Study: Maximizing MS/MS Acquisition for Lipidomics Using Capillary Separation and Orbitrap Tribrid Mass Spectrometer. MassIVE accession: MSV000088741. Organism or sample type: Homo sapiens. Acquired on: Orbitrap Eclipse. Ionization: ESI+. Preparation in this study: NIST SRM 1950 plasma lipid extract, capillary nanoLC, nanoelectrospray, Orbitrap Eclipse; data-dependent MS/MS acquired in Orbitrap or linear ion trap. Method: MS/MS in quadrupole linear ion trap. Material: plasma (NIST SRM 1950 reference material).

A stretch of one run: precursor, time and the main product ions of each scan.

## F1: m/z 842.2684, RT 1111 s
93.1270(0.10), 124.9040(0.21), 150.9090(0.12), 165.8640(0.10), 184.0390(0.29), 184.9921(0.11), 351.3280(0.15), 572.0620(0.10), 584.8790(0.21), 585.8380(0.33), 597.9330(0.19), 598.7950(0.35), 612.0180(0.27), 613.1430(0.40), 627.8290(0.12), 629.0341(0.16), 655.2200(0.21), 656.1541(0.12), 657.1671(0.17), 684.1061(0.39), 685.1511(0.92), 699.1680(0.26), 701.1660(0.12), 711.4221(0.16), 712.2030(0.12), 713.0960(0.15), 740.3760(0.12), 741.2991(0.11), 753.2830(0.14), 755.1971(0.19), 782.3301(0.17), 783.1450(1.00), 797.1210(0.10), 797.5010(0.14), 825.2910(0.36), 825.7810(0.14)

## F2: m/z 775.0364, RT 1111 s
94.9371(0.08), 151.1231(0.08), 220.9200(0.14), 224.9181(0.08), 239.0120(0.09), 314.2730(0.09), 355.8761(0.21), 371.9740(0.08), 382.9490(0.12), 383.7090(0.32), 398.8600(0.16), 399.4590(0.11), 400.0010(0.09), 424.6731(0.09), 425.6880(0.48), 440.9220(0.17), 466.6860(0.19), 467.8391(0.56), 482.8030(0.42), 498.9000(0.08), 509.5570(0.08), 509.9090(1.00), 513.4500(0.11), 514.0480(0.39), 514.8630(0.09), 520.8320(0.08), 525.8660(0.29), 541.7990(0.45), 542.2890(0.17), 551.8930(0.23), 563.8220(0.11), 577.0980(0.09), 578.0180(0.45), 590.9041(0.40), 604.9841(0.26), 715.0870(0.21)

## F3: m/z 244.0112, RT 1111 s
54.9751(0.75), 72.9700(0.24), 81.0390(0.05), 83.0930(1.00), 97.1000(0.05), 112.0220(0.11), 129.9180(0.07), 132.0780(0.04), 157.8890(0.05), 159.9021(0.25), 169.9001(0.05), 187.9581(0.06), 213.9880(0.04), 215.9790(0.16), 226.0280(0.07)

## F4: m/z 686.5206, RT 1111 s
97.1090(0.05), 109.1050(0.06), 175.0331(0.05), 183.9711(0.08), 327.2390(0.57), 358.9030(0.06), 381.3000(1.00), 431.0830(0.07), 549.4780(0.69), 571.5730(0.22)

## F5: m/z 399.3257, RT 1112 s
55.0040(0.24), 56.9701(0.62), 70.9880(0.48), 83.1141(0.49), 85.0880(0.29), 95.0070(0.33), 97.0451(0.24), 101.1050(0.53), 109.1380(0.21), 110.9911(0.41), 119.0160(0.19), 121.1070(0.15), 123.1390(0.30), 129.0080(0.51), 135.0901(0.12), 143.1030(0.24), 145.1230(0.13), 147.0840(0.41), 159.0181(0.16), 175.0151(0.13), 193.0610(0.11), 199.0950(1.00), 201.9741(0.14), 205.1090(0.13), 212.9910(0.34), 247.2780(0.11), 255.0120(0.18), 269.1481(0.18), 287.1240(0.12), 299.2150(0.40), 339.2280(0.23), 343.1140(0.14), 353.3210(0.81), 357.7231(0.11), 371.7050(0.21), 381.3300(0.55)

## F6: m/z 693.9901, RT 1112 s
383.6670(0.21), 384.7550(0.36), 399.0210(0.10), 399.8350(0.19), 426.0451(0.23), 426.9050(0.12), 440.7841(0.20), 441.9201(0.28), 467.5350(0.12), 467.9170(0.21), 468.8980(0.42), 481.9881(0.14), 482.8421(0.21), 483.8051(0.28), 496.7560(0.17), 497.1140(0.12), 498.0051(0.13), 509.8520(0.40), 510.2090(0.16), 510.8630(0.36), 514.2970(0.13), 514.8850(0.14), 524.8760(0.87), 525.9771(0.18), 539.0291(0.12), 542.9310(0.09), 551.4500(0.11), 551.9980(1.00), 552.4581(0.12), 553.0060(0.22), 557.2520(0.09), 584.0090(0.24), 592.7651(0.14), 606.5440(0.08), 634.0390(0.76), 634.6050(0.09)

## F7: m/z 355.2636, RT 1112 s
56.9100(0.28), 69.0380(0.09), 71.0740(0.15), 72.9031(0.67), 81.0250(0.08), 83.0391(0.08), 85.0640(0.07), 87.0530(0.05), 90.9960(0.60), 97.0821(0.05), 99.0921(0.04), 111.0740(0.04), 119.1040(0.04), 123.0520(0.13), 133.0750(0.06), 137.1191(0.05), 149.0870(0.06), 151.1420(0.05), 161.1171(0.04), 165.0891(0.07), 175.0550(0.05), 197.1521(0.05), 199.0750(0.05), 203.0621(0.04), 221.1590(0.05), 249.2630(0.11), 267.1400(0.06), 268.9310(0.26), 277.2450(0.04), 285.0880(1.00), 337.3030(0.10)

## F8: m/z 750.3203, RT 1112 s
184.0840(0.23), 202.0980(0.06), 302.1830(0.10), 311.2910(0.10), 315.2931(0.05), 368.3290(1.00), 651.5250(0.17), 691.4550(0.05)

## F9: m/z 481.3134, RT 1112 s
56.9800(0.07), 70.9920(0.06), 89.0900(0.21), 99.0031(0.05), 104.1031(1.00), 109.1091(0.04), 110.9480(0.07), 121.1240(0.04), 123.0940(0.12), 124.9981(0.05), 133.0820(0.22), 141.9770(0.10), 168.1320(0.06), 177.0840(0.06), 179.1191(0.05), 184.0380(0.41), 195.0851(0.05), 226.0261(0.05), 283.1520(0.32), 310.3300(0.05), 341.2101(0.49), 366.1981(0.08), 421.4050(0.12), 422.3270(0.61), 426.0930(0.08), 446.3851(0.10), 447.4300(0.05), 464.3610(0.11), 465.5651(0.05)

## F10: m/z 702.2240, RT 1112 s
69.0291(0.23), 73.9500(0.08), 83.0650(0.22), 97.0201(0.15), 111.0751(0.10), 184.0860(0.07), 224.2540(0.11), 490.0421(1.00), 534.0190(0.37)

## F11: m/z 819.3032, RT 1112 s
81.0980(0.38), 83.1020(0.37), 86.0780(0.11), 95.0900(0.75), 97.1141(0.94), 99.0660(0.09), 107.1370(0.10), 109.0981(0.58), 111.1150(0.35), 125.1650(0.20), 135.1730(0.17), 137.0831(0.17), 147.0930(0.17), 149.1050(0.29), 161.0891(0.15), 163.0610(0.22), 165.2051(0.14), 179.1260(0.16), 184.0491(0.20), 184.9671(0.13), 193.1581(0.12), 197.1490(0.11), 203.0700(0.09), 207.2590(0.12), 235.1320(0.24), 253.2270(0.27), 263.1410(0.62), 280.2401(0.93), 281.1660(0.24), 282.2490(0.08), 298.8620(0.09), 299.2870(1.00), 306.1870(0.13), 429.7990(0.08), 748.0411(0.09), 784.3850(0.13)

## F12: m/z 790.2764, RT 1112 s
81.0370(0.10), 109.0820(0.09), 112.0840(0.10), 123.1290(0.05), 126.0891(0.10), 135.0800(0.04), 140.0870(0.10), 154.1740(0.11), 168.1450(0.07), 182.1310(0.09), 184.1171(0.07), 196.1400(0.07), 210.1430(0.06), 250.1871(0.06), 266.2510(1.00), 268.2170(0.31), 276.1780(0.25), 294.3020(0.20), 312.3021(0.69)

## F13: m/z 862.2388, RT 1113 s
81.0831(0.10), 83.0250(0.06), 98.0410(0.07), 109.1170(0.06), 112.0380(0.10), 121.1150(0.04), 126.0640(0.13), 135.0811(0.07), 140.0740(0.15), 148.9511(0.06), 154.1170(0.07), 168.1820(0.13), 182.1051(0.06), 184.1950(0.05), 238.2290(1.00), 240.2141(0.34), 248.2560(0.15), 266.3020(0.16), 284.2201(0.60)

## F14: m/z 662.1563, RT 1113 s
67.0331(0.26), 81.0130(0.79), 141.1170(0.06), 166.1070(0.21), 184.1090(1.00), 202.1701(0.15), 383.7760(0.12), 398.7050(0.08), 411.7640(0.25), 426.9210(0.22), 440.7290(0.06), 453.9771(0.15), 467.7921(0.04), 468.9350(0.16), 482.6811(0.07), 483.0420(0.05), 483.3790(0.04), 495.8720(0.33), 496.3540(0.05), 510.3741(0.05), 510.8110(0.35), 525.0070(0.08), 537.9310(0.48), 577.6710(0.06), 619.9720(0.36)

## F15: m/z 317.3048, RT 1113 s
56.9450(0.69), 69.0770(0.23), 71.0550(0.64), 80.9640(0.30), 88.9950(0.90), 95.0151(0.59), 97.0150(0.35), 107.0170(1.00), 109.0690(0.48), 111.1250(0.36), 119.0790(0.24), 121.0920(0.53), 123.0581(0.49), 133.0540(0.18), 135.0220(0.15), 137.1081(0.22), 147.0280(0.18), 149.0470(0.55), 158.9410(0.19), 159.9860(0.17), 161.1250(0.29), 163.0330(0.32), 171.0721(0.17), 172.9810(0.20), 177.0170(0.27), 185.0600(0.15), 189.0331(0.19), 191.1740(0.17), 201.1360(0.14), 203.1241(0.24), 205.0601(0.15), 217.0790(0.47), 221.0550(0.15), 243.2010(0.17), 271.2660(0.19), 299.2510(0.56)

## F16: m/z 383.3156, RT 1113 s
54.9630(0.01), 56.9870(0.19), 67.0331(0.07), 68.9580(0.07), 71.0421(0.20), 81.0870(0.19), 83.0481(0.06), 85.0871(0.13), 95.0691(0.21), 97.0700(0.06), 109.1490(0.09), 111.1190(0.05), 123.0890(0.04), 127.1490(0.02), 133.0200(0.02), 135.0070(0.02), 137.1221(0.07), 139.0480(0.02), 147.0950(0.01), 149.0830(0.02), 155.1111(0.19), 159.0280(0.02), 165.0871(0.01), 197.0670(0.04), 203.0791(0.01), 212.9540(0.03), 215.0910(0.03), 243.1080(0.02), 271.0451(0.03), 299.2310(0.04), 323.1811(0.02), 327.2150(0.19), 347.2240(0.02), 355.2630(0.05), 365.3130(0.05), 383.3101(1.00)

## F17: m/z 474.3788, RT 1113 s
66.9690(0.09), 81.0180(0.05), 84.9960(0.05), 101.0521(0.17), 109.0370(0.05), 113.0551(0.05), 119.0810(0.07), 129.0620(0.06), 131.0351(0.04), 195.1140(0.15), 245.0860(1.00), 327.2960(0.06), 401.2240(0.33), 418.0670(0.06), 439.3380(0.06), 457.2691(0.13)

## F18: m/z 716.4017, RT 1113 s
68.8960(0.11), 70.9590(0.05), 80.9911(0.06), 83.1110(0.12), 94.9590(0.11), 110.9950(0.06), 119.1321(1.00), 121.0890(0.14), 133.0430(0.08), 156.1971(0.07), 177.2270(0.07), 184.1411(0.46), 194.0380(0.05), 195.1881(0.06), 212.1630(0.09), 238.1990(0.12), 253.1391(0.04), 303.2300(0.09), 368.3191(0.05), 369.1720(0.05), 394.9690(0.05), 413.2910(0.05), 442.1081(0.04), 490.2390(0.34), 534.0230(0.08), 534.4170(0.04), 616.6331(0.05), 660.2941(0.08), 698.3080(0.06), 699.4580(0.09)

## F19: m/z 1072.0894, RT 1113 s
490.0260(1.00), 491.0230(0.82), 533.8620(0.11), 534.2730(0.06), 534.6210(0.04), 534.9320(0.36)

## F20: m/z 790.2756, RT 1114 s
81.0231(0.15), 95.1050(0.23), 98.0440(0.08), 107.0690(0.04), 109.0820(0.12), 112.0901(0.13), 123.1170(0.07), 126.1321(0.15), 140.1041(0.09), 141.0551(0.07), 153.9870(0.10), 155.0630(0.07), 167.9840(0.13), 169.1250(0.05), 180.0551(0.06), 182.1850(0.08), 184.0920(0.07), 196.2010(0.07), 197.0120(0.05), 210.1990(0.04), 211.1300(0.04), 249.2440(0.05), 251.1480(0.09), 266.2730(0.59), 267.2440(1.00), 268.2271(0.24), 269.3351(0.35), 276.2640(0.19), 277.2531(0.23), 294.2810(0.17), 295.2870(0.32), 312.3271(0.38), 313.2950(0.70)

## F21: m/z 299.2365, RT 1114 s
55.0170(0.41), 66.9881(0.27), 69.0430(0.50), 71.0160(0.52), 81.0900(0.40), 83.0550(0.63), 85.0380(0.32), 95.0320(0.43), 97.0870(0.35), 107.0891(0.14), 109.0530(0.41), 111.0850(0.33), 113.0221(0.18), 121.0740(0.22), 123.1000(0.27), 133.1440(0.15), 144.9691(0.20), 147.0571(0.18), 154.9790(0.21), 159.1110(0.28), 161.0931(0.20), 173.1440(0.22), 175.2180(0.21), 183.0071(0.16), 187.1410(0.17), 189.0830(0.17), 197.0650(0.18), 199.1350(0.19), 211.1050(0.24), 215.2460(0.15), 225.2700(0.21), 229.1770(0.19), 243.1210(0.30), 253.0910(0.22), 281.1140(1.00), 282.9880(0.21)

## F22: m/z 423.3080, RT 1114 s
57.0020(0.10), 69.0700(0.05), 70.9641(0.04), 83.1190(0.08), 95.0441(0.10), 97.0580(0.06), 102.0490(0.06), 109.1110(0.06), 123.1050(0.13), 135.0490(0.04), 149.0360(0.05), 165.0900(0.22), 189.1671(0.05), 203.1391(0.05), 284.2610(0.05), 311.2191(0.05), 339.1160(0.05), 340.2760(0.27), 341.3311(1.00), 363.2570(0.05), 367.3140(0.12), 405.3920(0.13)

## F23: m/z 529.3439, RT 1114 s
104.0881(0.73), 184.0110(1.00), 417.2860(0.06), 473.2950(0.07), 511.4860(0.19)

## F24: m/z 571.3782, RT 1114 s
67.0741(0.05), 71.0420(0.07), 81.0380(0.07), 83.0320(0.06), 84.9471(0.07), 95.0711(0.18), 100.0870(0.06), 104.0330(0.09), 109.1491(0.05), 111.0920(0.15), 113.0130(0.05), 123.0710(0.08), 133.0700(0.25), 134.9620(0.05), 163.1591(0.07), 177.1970(0.06), 184.1001(0.11), 200.9840(0.06), 225.0190(0.06), 233.1151(0.10), 272.1530(0.07), 273.3050(0.10), 313.2600(1.00), 313.9120(0.07), 356.6680(0.05), 417.2920(0.09), 441.2560(0.08), 459.3621(0.13), 473.2990(0.10), 487.2630(0.05), 497.2970(0.18), 515.2330(0.31), 543.4080(0.75), 544.3331(0.08), 553.3610(0.26), 554.3461(0.05)

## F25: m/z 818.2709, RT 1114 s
81.0500(0.48), 83.0960(0.42), 87.0380(0.12), 95.0770(1.00), 100.0560(0.20), 109.0760(0.41), 112.0810(0.27), 113.0440(0.38), 127.0490(0.13), 137.1351(0.14), 141.0971(0.18), 154.0160(0.15), 167.9960(0.17), 182.1120(0.26), 183.8020(0.18), 184.1410(0.27), 196.1520(0.16), 211.1180(0.14), 212.2110(0.13), 240.2320(0.26), 256.2171(0.14), 262.1380(0.16), 262.7860(0.20), 266.2650(0.20), 278.1820(0.32), 284.2831(0.19), 296.2541(0.14), 304.3590(0.14), 310.2161(0.24), 354.8961(0.13), 377.9860(0.17), 426.2811(0.14), 454.2831(0.12), 548.1591(0.16), 711.2620(0.11), 782.6161(0.12)

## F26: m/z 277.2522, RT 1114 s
54.9440(0.11), 56.9660(0.56), 66.9940(0.09), 69.0500(0.11), 71.0950(0.09), 81.0310(0.24), 95.0980(0.29), 97.0940(0.10), 105.0031(0.10), 107.0770(0.10), 119.0850(0.11), 121.1030(0.21), 123.1451(0.26), 133.1700(0.19), 135.1420(0.26), 137.0590(0.12), 147.0641(0.18), 149.1480(0.12), 151.0380(0.10), 157.0051(0.21), 159.0720(0.24), 161.0231(0.30), 163.1270(0.13), 165.1060(0.26), 171.0960(0.10), 175.1750(0.22), 177.0710(0.29), 179.1870(0.14), 183.0070(0.14), 193.2280(0.15), 203.0550(0.26), 217.1350(0.12), 221.0300(0.59), 231.2280(0.12), 235.0920(1.00), 259.1711(0.32)

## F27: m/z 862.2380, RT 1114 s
74.0750(0.17), 98.0651(0.22), 102.1320(1.00), 106.9000(0.14), 109.0381(0.19), 112.1311(0.20), 140.1790(0.28), 154.1180(0.28), 168.9180(0.27), 184.1630(0.52), 200.9450(0.25), 202.8660(0.14), 208.8690(0.22), 238.1341(0.75), 239.2111(1.00), 241.2300(0.47), 276.1030(0.15), 284.0840(0.32), 285.2681(0.27), 312.3231(0.24), 364.1220(0.18), 374.4311(0.20), 427.3551(0.28), 512.8110(0.22), 514.9410(0.15), 572.6570(0.18), 596.8060(0.14), 607.1981(0.17), 613.9930(0.18), 621.5280(0.18), 636.9410(0.24), 649.3940(0.21), 739.0470(0.23), 743.0440(0.15), 757.2700(0.17), 803.3450(0.15)

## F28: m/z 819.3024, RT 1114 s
81.0370(0.82), 83.0090(0.48), 95.1290(0.55), 97.0420(0.49), 98.0090(0.35), 109.1090(0.52), 111.0981(0.27), 112.1000(0.27), 114.0160(0.33), 121.0550(0.20), 123.0350(0.35), 128.0860(0.17), 137.1180(0.15), 138.9860(0.25), 153.8630(0.22), 180.0821(0.23), 182.1350(0.30), 184.0650(1.00), 191.0310(0.22), 193.1060(0.17), 200.2531(0.21), 267.1220(0.15), 279.1641(0.19), 281.2780(0.21), 282.3401(0.42), 310.3140(0.48), 310.6630(0.43), 340.3300(0.34), 346.1230(0.23), 465.0831(0.15), 530.2921(0.20), 562.8050(0.16), 578.8311(0.19), 637.4631(0.39), 718.4810(0.16), 761.8221(0.17)

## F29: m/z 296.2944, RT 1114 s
57.0751(0.16), 58.0030(0.09), 58.9850(0.04), 68.9930(0.09), 73.0701(0.27), 74.0430(0.12), 80.9310(0.06), 84.9521(0.04), 87.0400(0.11), 90.9810(0.23), 92.0410(0.11), 94.9641(0.05), 97.0340(0.06), 111.0461(0.05), 224.9960(0.45), 226.0011(1.00), 227.0060(0.06), 228.0121(0.15)

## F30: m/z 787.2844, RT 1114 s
69.0570(0.09), 70.9770(0.10), 81.0290(0.12), 83.0600(0.06), 84.0450(0.05), 85.1131(0.09), 86.0521(0.13), 96.1170(0.16), 97.0911(0.11), 98.0430(0.09), 109.0660(0.09), 114.0380(0.04), 121.1601(0.06), 123.1430(0.05), 124.1410(0.06), 124.9830(0.05), 152.0510(0.05), 154.0410(0.45), 154.9370(0.22), 156.0260(0.10), 184.0310(1.00), 185.1160(0.15), 224.1400(0.04), 264.3000(0.07), 265.1400(0.14), 266.2270(0.06), 290.2501(0.13), 291.2290(0.18), 292.1580(0.04), 308.1230(0.24), 309.2701(0.78), 309.7081(0.05)

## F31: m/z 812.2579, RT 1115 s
86.0241(0.23), 107.0740(0.24), 111.0060(0.18), 177.0311(0.15), 184.1731(1.00), 201.2080(0.29), 222.2130(0.19), 228.0730(0.15), 232.2500(0.16), 295.9581(0.15), 340.2431(0.53), 356.8271(0.78), 422.7950(0.16), 425.8780(0.25), 447.3670(0.18), 452.0851(0.15), 465.3581(0.47), 471.3401(0.32), 490.6880(0.24), 493.1091(0.22), 515.2701(0.17), 563.0260(0.21), 572.8650(0.32), 584.0660(0.15), 598.3990(0.47), 601.5580(0.17), 623.1110(0.39), 665.1760(0.23), 697.9640(0.20), 749.1250(0.32), 752.8980(0.16), 766.6680(0.21), 782.7170(0.17), 787.3240(0.21), 795.0120(0.24), 795.6530(0.43)

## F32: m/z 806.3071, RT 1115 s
70.0560(0.08), 74.0061(0.08), 81.1010(0.12), 81.9260(0.09), 82.9950(0.10), 95.1250(0.15), 97.0640(0.29), 109.0630(0.24), 111.0770(0.09), 123.0601(0.06), 124.8560(0.06), 137.1370(0.13), 139.1151(0.07), 175.0231(0.06), 184.0370(1.00), 185.0170(0.16), 213.0600(0.09), 250.9391(0.10), 293.2140(0.23), 311.3770(0.28), 415.4550(0.07), 433.3640(0.07), 490.2810(0.17), 491.0140(0.10), 523.5920(0.10), 534.0050(0.06), 534.9440(0.09), 602.0470(0.06), 612.8281(0.06), 630.1931(0.06), 675.3190(0.06), 700.5150(0.06), 703.2400(0.09), 771.5651(0.19), 779.5671(0.06), 789.4921(0.07)

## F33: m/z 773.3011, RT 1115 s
69.0190(0.07), 70.9750(0.16), 81.0070(0.22), 82.9990(0.14), 85.0640(0.08), 95.0660(0.41), 97.0731(0.15), 109.0220(0.28), 123.0871(0.14), 137.1660(0.06), 149.0300(0.12), 165.1910(0.06), 168.0430(0.08), 184.0470(0.42), 185.0280(0.08), 197.2410(0.06), 221.1030(0.24), 225.0770(0.16), 226.0131(0.11), 238.2330(0.13), 239.2140(0.70), 240.1961(0.08), 266.3230(0.08), 277.2600(0.07), 295.0401(0.15), 295.9890(0.10), 299.2510(0.07), 300.2310(1.00), 313.2300(0.07), 368.8571(0.06), 370.1950(0.06), 511.7491(0.06), 518.1750(0.33), 539.8990(0.09), 712.9791(0.10), 756.3190(0.49)

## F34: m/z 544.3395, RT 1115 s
86.0830(0.08), 88.0440(0.07), 104.0920(0.79), 184.0300(1.00), 355.2350(0.11), 383.2450(0.05), 432.1601(0.04), 485.2841(0.34), 526.3940(0.15)

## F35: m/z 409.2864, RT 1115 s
57.0681(0.09), 68.9751(0.08), 81.0851(0.08), 83.0980(0.11), 85.0341(0.05), 95.0690(0.11), 108.9950(0.08), 111.1330(0.04), 121.0780(0.04), 135.0100(0.05), 165.0260(0.04), 203.1510(0.05), 227.1451(0.05), 229.0300(0.05), 241.0961(0.06), 283.2071(0.08), 297.1631(0.20), 349.2541(0.06), 353.2210(1.00), 391.3760(0.12)

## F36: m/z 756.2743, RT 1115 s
66.9751(0.10), 68.9450(0.07), 71.0600(0.24), 80.9820(0.27), 82.9501(0.30), 85.0240(0.21), 91.0381(0.04), 97.0871(0.08), 109.0360(0.33), 111.0751(0.06), 119.1350(1.00), 129.0870(0.05), 133.0420(0.22), 137.0551(0.07), 184.0370(0.31), 221.1600(0.07), 238.2761(0.12), 239.1620(0.20), 300.2401(0.52), 517.8540(0.11), 518.2480(0.19), 543.4581(0.05), 571.5670(0.13), 756.2700(0.20)

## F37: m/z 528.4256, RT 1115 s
70.9310(0.04), 81.0010(0.05), 83.1001(0.05), 85.0791(0.04), 85.9820(0.06), 89.0620(0.05), 102.0660(0.52), 109.1090(0.18), 123.0590(0.05), 135.1751(0.04), 137.1000(0.04), 155.0910(0.11), 173.0310(0.12), 184.0610(0.95), 229.1310(0.85), 265.1900(0.05), 339.3710(1.00), 429.3270(0.04), 493.4150(0.72), 510.4570(0.22), 528.4330(0.98)

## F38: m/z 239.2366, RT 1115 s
54.9920(0.13), 57.0271(0.59), 59.0060(0.16), 66.9430(0.23), 69.0030(0.25), 71.0600(0.35), 73.0290(0.50), 81.0550(0.29), 83.0730(0.21), 85.0900(0.25), 88.9481(0.46), 91.0140(0.71), 93.0811(0.08), 95.0900(0.42), 97.0330(0.19), 104.9451(0.47), 109.0900(0.27), 111.0000(0.12), 113.0440(0.10), 118.9790(0.14), 121.1180(0.17), 123.0900(0.34), 133.0730(0.14), 137.0170(0.22), 141.0711(0.08), 157.1211(0.08), 162.9971(0.13), 165.0750(0.08), 181.0780(0.10), 182.8480(0.13), 183.1630(0.09), 193.1460(0.10), 197.2130(0.09), 203.1020(0.10), 221.0500(1.00), 224.2780(0.08)

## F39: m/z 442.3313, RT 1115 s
56.9640(0.50), 58.9731(0.24), 71.0800(0.31), 74.0840(0.26), 83.0580(0.26), 85.0650(0.24), 95.0930(0.37), 99.0720(1.00), 100.0710(0.51), 109.1390(0.41), 117.0640(0.24), 123.0831(0.50), 126.9970(0.35), 135.0940(0.41), 153.1080(0.29), 159.0041(0.65), 159.9661(0.24), 167.1471(0.27), 181.0910(0.65), 181.9810(0.34), 201.8950(0.32), 202.8520(0.26), 216.0671(0.80), 266.2500(0.29), 301.1550(0.30), 310.2820(0.68), 313.2201(0.48), 335.1390(0.90), 353.0851(0.48), 369.2830(0.93), 382.2680(0.98), 386.2210(0.61), 389.3621(0.34), 407.2770(0.29), 424.3110(0.51), 425.2220(0.25)

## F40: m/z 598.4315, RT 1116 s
81.0880(0.27), 87.9511(0.09), 93.1270(0.15), 95.1180(0.09), 99.0701(0.13), 102.1070(0.14), 116.1410(0.09), 124.1261(0.67), 142.1010(0.43), 153.1180(0.08), 180.1040(0.18), 184.1431(0.24), 198.1481(0.40), 237.0571(0.09), 239.0871(0.10), 259.9110(0.08), 283.1891(0.20), 337.4060(0.40), 340.3720(0.79), 342.2921(0.11), 345.2711(0.09), 370.2941(0.15), 401.2491(1.00), 436.3860(0.80), 457.1160(0.15), 457.4670(0.13), 485.2090(0.09), 486.1301(0.21), 527.3210(0.23), 542.2390(0.26), 542.5610(0.17), 545.5480(0.12), 558.3441(0.10), 563.5560(0.14), 580.3151(0.13), 580.6410(0.09)
